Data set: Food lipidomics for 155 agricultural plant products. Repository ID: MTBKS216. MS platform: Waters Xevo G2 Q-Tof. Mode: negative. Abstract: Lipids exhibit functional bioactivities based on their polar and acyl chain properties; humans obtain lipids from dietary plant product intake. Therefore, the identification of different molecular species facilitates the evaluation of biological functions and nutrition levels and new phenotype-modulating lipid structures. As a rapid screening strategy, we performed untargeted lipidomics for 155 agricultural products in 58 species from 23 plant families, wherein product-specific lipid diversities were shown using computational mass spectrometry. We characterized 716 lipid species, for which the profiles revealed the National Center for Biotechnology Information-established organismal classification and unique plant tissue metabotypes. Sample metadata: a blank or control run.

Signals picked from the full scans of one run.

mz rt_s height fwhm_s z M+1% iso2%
199.802 644 2.4e2 4 - - -
286.755 644 1.6e2 5 - - -
195.814 645 2.7e2 1 - - -
133.043 645 7.6e1 2 - - -
100.930 645 3.0e2 3 - - -
158.972 645 1.6e2 2 - - -
182.837 645 1.5e2 6 - - -
486.283 646 7.1e1 2 - - -
142.883 646 2.8e2 3 - - -
300.209 646 2.6e2 1 - - -
130.044 646 9.0e1 2 - - -
129.939 646 9.6e1 3 - - -
123.055 646 1.6e2 1 - - -
199.808 647 2.2e2 1 - - -
121.040 647 2.2e2 3 - - -
106.040 647 2.2e2 2 - - -
130.038 648 9.5e1 2 - - -
318.723 648 9.9e1 1 - - -
197.805 648 3.3e2 2 - - -
139.006 648 1.4e2 3 - - -
243.902 648 1.2e2 2 - - -
197.809 648 2.8e2 7 - - -
107.023 648 2.7e2 2 - - -
158.968 649 1.6e2 4 - - -
138.016 649 1.6e2 2 - - -
119.950 649 1.3e2 2 - - -
195.811 649 2.7e2 2 - - -
137.038 649 1.8e2 1 - - -
148.049 649 1.4e2 2 - - -
137.025 649 1.1e2 3 - - -
162.838 650 1.0e2 3 - - -
138.019 650 1.8e2 2 - - -
243.898 650 1.7e2 2 - - -
162.890 650 1.0e2 1 - - -
199.809 651 2.1e2 2 - - -
134.037 651 1.9e2 2 - - -
144.882 651 3.7e2 3 - - -
124.053 651 8.6e1 2 - - -
300.207 652 3.2e2 2 - - -
142.881 652 2.4e2 1 - - -
100.933 652 3.1e2 4 - - -
182.833 652 1.7e2 1 - - -
324.714 652 1.7e2 2 - - -
134.035 652 1.3e2 3 - - -
100.937 652 3.7e2 3 - - -
119.947 652 2.2e2 4 - - -
136.053 652 1.5e2 2 - - -
344.193 652 1.4e2 2 - - -
428.639 653 7.4e1 2 - - -
124.051 653 1.9e2 2 - - -
148.050 653 1.1e2 2 - - -
162.889 653 7.5e1 3 - - -
195.807 654 3.8e2 2 - - -
158.974 654 2.3e2 2 - - -
243.896 654 1.8e2 2 - - -
101.939 654 6.0e1 2 - - -
134.038 654 1.2e2 2 - - -
173.089 654 8.6e1 3 - - -
187.940 655 2.1e2 3 - - -
221.842 655 3.4e2 2 - - -
142.884 655 2.7e2 3 - - -
322.707 655 2.3e2 3 - - -
430.628 655 1.4e2 1 - - -
127.053 656 1.4e2 2 - - -
218.873 656 7.5e1 2 - - -
319.231 656 2.4e2 3 - - -
133.041 656 1.9e2 1 - - -
288.753 656 2.9e2 2 - - -
157.930 656 1.0e2 2 - - -
146.966 657 3.2e2 2 - - -
123.058 657 1.2e2 3 - - -
112.997 657 1.1e2 2 - - -
485.287 657 1.6e2 2 - - -
150.071 657 6.2e1 2 - - -
134.035 657 2.4e2 2 - - -
226.900 657 2.2e2 2 - - -
319.226 657 1.5e2 2 - - -
160.888 657 1.2e2 2 - - -
162.840 657 9.7e1 5 - - -
136.045 658 2.6e2 2 - - -
695.470 658 6.3e1 3 - - -
100.931 658 2.4e2 1 - - -
286.758 658 1.2e2 2 - - -
219.846 658 3.6e2 6 - - -
221.847 659 1.9e2 2 - - -
148.056 659 1.6e2 2 - - -
318.722 659 1.2e2 3 - - -
324.716 659 1.9e2 2 - - -
195.811 660 3.6e2 4 - - -
265.148 660 6.8e1 1 - - -
146.881 660 1.1e2 2 - - -
124.045 660 9.1e1 1 - - -
187.944 661 2.2e2 2 - - -
199.805 661 2.5e2 4 - - -
248.922 661 1.1e2 2 - - -
191.021 661 8.4e1 4 - - -
144.882 661 3.6e2 3 - - -
319.225 661 1.8e2 2 - - -
157.930 662 2.0e2 3 - - -
110.036 662 1.6e2 4 - - -
134.035 662 1.3e2 1 - - -
150.069 662 1.3e2 2 - - -
187.937 662 1.0e2 2 - - -
243.895 662 8.4e1 2 - - -
164.894 662 8.4e1 2 - - -
158.978 662 3.6e2 2 - - -
136.051 662 2.1e2 2 - - -
224.788 662 9.6e1 2 - - -
142.883 662 3.2e2 2 - - -
179.862 662 6.9e1 2 - - -
485.292 662 1.2e2 1 - - -
100.933 663 2.5e2 3 - - -
221.843 663 2.1e2 3 - - -
297.824 663 9.1e1 2 - - -
203.871 664 9.8e1 1 - - -
157.933 664 1.0e2 1 - - -
297.824 664 9.1e1 2 - - -
320.716 665 2.7e2 3 - - -
322.710 665 1.5e2 3 - - -
138.021 665 2.0e2 1 - - -
136.050 665 1.5e2 2 - - -
344.184 665 1.1e2 2 - - -
133.042 665 9.3e1 3 - - -
187.942 666 1.8e2 2 - - -
134.034 666 1.5e2 1 - - -
102.932 666 1.1e2 2 - - -
219.847 666 3.5e2 6 - - -
324.717 666 1.8e2 1 - - -
146.966 667 3.1e2 7 - - -
430.632 667 1.7e2 3 - - -
162.893 667 2.1e2 2 - - -
124.051 667 1.7e2 2 - - -
100.932 668 2.4e2 2 - - -
119.946 668 1.8e2 2 - - -
123.057 668 1.6e2 1 - - -
119.028 668 7.9e1 2 - - -
231.926 668 2.6e2 1 - - -
671.483 668 1.3e2 2 - - -
158.976 669 2.2e2 4 - - -
107.023 669 1.2e2 2 - - -
344.187 669 9.2e1 1 - - -
134.035 669 2.2e2 5 - - -
146.968 669 2.4e2 2 - - -
219.844 669 2.3e2 3 - - -
288.753 669 1.6e2 2 - - -
121.038 669 1.4e2 2 - - -
160.844 669 7.5e1 2 - - -
195.812 669 2.6e2 2 - - -
142.884 670 4.0e2 4 - - -
148.053 670 3.4e2 4 - - -
197.804 670 1.7e2 1 - - -
209.953 671 1.2e2 2 - - -
195.815 671 2.9e2 1 - - -
136.049 671 1.2e2 2 - - -
301.211 671 6.7e1 2 - - -
172.051 672 3.4e2 1 - - -
158.973 672 2.5e2 2 - - -
133.043 672 7.1e1 2 - - -
125.039 672 1.5e2 2 - - -
130.041 672 8.2e1 1 - - -
106.039 672 3.9e2 2 - - -
144.880 672 2.8e2 4 - - -
243.893 672 1.4e2 1 - - -
341.109 672 9.7e1 3 - - -
144.884 673 4.0e2 1 - - -
157.932 673 2.1e2 1 - - -
158.977 673 1.5e2 2 - - -
324.719 673 9.7e1 3 - - -
319.222 673 1.4e2 1 - - -
219.851 673 3.1e2 3 - - -
257.820 674 1.7e2 2 - - -
136.054 674 1.2e2 2 - - -
315.197 674 8.7e1 2 - - -
137.005 674 1.3e2 2 - - -
100.934 675 3.5e2 3 - - -
231.928 675 9.0e1 3 - - -
156.900 675 6.5e1 3 - - -
187.938 675 1.4e2 2 - - -
124.051 675 1.3e2 2 - - -
120.056 675 9.1e1 2 - - -
224.908 676 1.5e2 1 - - -
142.881 676 2.4e2 3 - - -
146.878 676 1.1e2 3 - - -
204.934 676 1.3e2 2 - - -
300.204 677 2.6e2 4 - - -
123.056 677 1.4e2 3 - - -
322.715 677 3.6e2 3 - - -
239.134 677 1.2e2 2 - - -
157.930 678 3.0e2 2 - - -
319.225 678 2.0e2 2 - - -
100.931 678 1.6e2 3 - - -
221.844 678 1.4e2 2 - - -
324.713 678 2.0e2 1 - - -
432.639 678 1.3e2 2 - - -
146.965 678 3.0e2 10 - - -
144.057 678 2.8e2 1 - - -
199.801 678 2.1e2 1 - - -
344.188 678 1.6e2 4 - - -
148.055 678 1.2e2 2 - - -
121.036 679 1.8e2 2 - - -
